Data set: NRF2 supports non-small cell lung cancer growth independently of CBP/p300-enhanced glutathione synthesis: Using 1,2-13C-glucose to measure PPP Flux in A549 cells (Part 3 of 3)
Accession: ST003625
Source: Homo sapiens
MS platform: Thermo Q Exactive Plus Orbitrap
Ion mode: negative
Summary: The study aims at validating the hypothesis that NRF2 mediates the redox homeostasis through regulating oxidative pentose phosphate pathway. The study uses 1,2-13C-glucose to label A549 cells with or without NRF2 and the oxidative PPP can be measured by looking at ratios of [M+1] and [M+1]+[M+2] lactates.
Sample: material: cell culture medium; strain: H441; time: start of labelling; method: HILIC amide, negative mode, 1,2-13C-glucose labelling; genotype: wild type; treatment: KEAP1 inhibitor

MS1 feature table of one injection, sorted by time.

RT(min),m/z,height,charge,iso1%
0.95,421.299,2.1e5,-,-
0.95,381.241,1.9e5,-,-
0.95,173.118,1.7e5,-,-
0.95,365.236,1.6e5,-,-
0.95,439.265,1.5e5,-,-
0.95,451.151,1.4e5,-,-
0.96,157.122,1.2e6,-,-
0.96,389.077,7.1e5,1,31
0.96,581.050,5.4e5,1,54
0.96,167.019,4.1e5,-,-
0.96,261.813,3.4e5,-,-
0.96,117.018,3.2e5,-,-
0.96,259.813,3.1e5,-,-
0.96,155.070,2.6e5,-,-
0.96,360.048,2.5e5,-,-
0.96,579.068,2.3e5,-,-
0.96,227.004,2.3e5,-,-
0.96,211.133,1.9e5,-,-
0.96,171.065,1.9e5,-,-
0.96,282.995,1.9e5,-,-
0.96,656.069,1.5e5,-,-
0.96,226.007,1.5e5,-,-
0.96,361.045,1.4e5,-,-
0.96,525.042,1.3e5,-,-
0.96,523.062,1.3e5,-,-
0.96,137.009,1.1e5,-,-
0.96,209.118,9.2e4,-,-
0.96,359.993,8.2e4,-,-
0.96,658.517,8.5e5,1,31
0.96,431.033,5.0e5,1,36
0.96,345.032,4.3e5,-,-
0.96,433.066,4.2e5,1,45
0.96,539.505,3.2e5,-,-
0.96,366.271,2.1e5,-,-
0.96,412.219,2.1e5,-,-
0.96,225.149,2.0e5,-,-
0.96,127.075,2.0e5,-,-
0.96,226.024,1.9e5,-,-
0.96,641.017,1.4e5,-,-
0.96,285.011,1.4e5,-,-
0.96,197.154,1.4e5,-,-
0.96,270.995,1.1e5,-,-
0.96,305.249,1.1e5,-,-
0.96,323.172,1.1e5,-,-
0.96,411.235,1.1e5,-,-
0.97,127.000,1.1e6,-,-
0.97,300.026,8.1e5,-,-
0.97,186.113,5.2e5,-,-
0.97,357.014,4.3e5,-,-
0.97,171.102,4.2e5,-,-
0.97,417.251,4.0e5,1,33
0.97,63.808,3.5e5,-,-
0.97,389.291,3.3e5,-,-
0.97,495.300,2.7e5,-,-
0.97,285.065,2.5e5,-,-
0.97,393.268,1.9e5,-,-
0.97,484.783,1.9e5,-,-
0.97,142.974,1.7e5,-,-
0.97,207.138,1.6e5,-,-
0.97,585.009,1.5e5,-,-
0.97,383.190,1.4e5,-,-
0.97,95.980,1.3e5,-,-
0.97,375.258,1.3e5,-,-
0.97,439.247,1.1e5,-,-
0.97,566.997,1.1e5,-,-
0.97,348.869,1.1e5,-,-
0.97,131.070,9.4e4,-,-
0.97,337.236,1.1e6,1,19
0.97,630.486,9.7e5,1,46
0.97,433.012,9.3e5,1,41
0.97,359.048,6.7e5,-,-
0.97,301.023,6.1e5,1,17
0.97,237.149,6.0e5,1,17
0.97,253.217,5.9e5,-,-
0.97,301.239,4.8e5,-,-
0.97,279.233,4.6e5,1,28
0.97,193.090,3.3e5,-,-
0.97,358.993,2.9e5,-,-
0.97,323.221,2.6e5,-,-
0.97,375.024,2.5e5,-,-
0.97,359.030,2.4e5,-,-
0.97,243.053,2.3e5,-,-
0.97,346.872,2.1e5,-,-
0.97,413.222,2.1e5,-,-
0.97,203.111,1.8e5,-,-
0.97,523.331,1.7e5,-,-
0.97,116.930,1.3e5,-,-
0.97,200.999,1.2e5,-,-
0.97,295.155,1.1e5,-,-
0.97,116.970,8.3e4,-,-
0.97,410.222,5.2e5,-,-
0.97,505.050,3.9e5,1,32
0.97,471.943,3.5e5,-,-
0.97,511.473,3.1e5,-,-
0.97,149.994,2.9e5,-,-
0.97,353.210,2.3e5,-,-
0.97,282.066,1.3e5,-,-
0.97,295.086,1.0e5,-,-
0.97,220.995,9.2e4,-,-
0.98,299.044,1.2e6,1,18
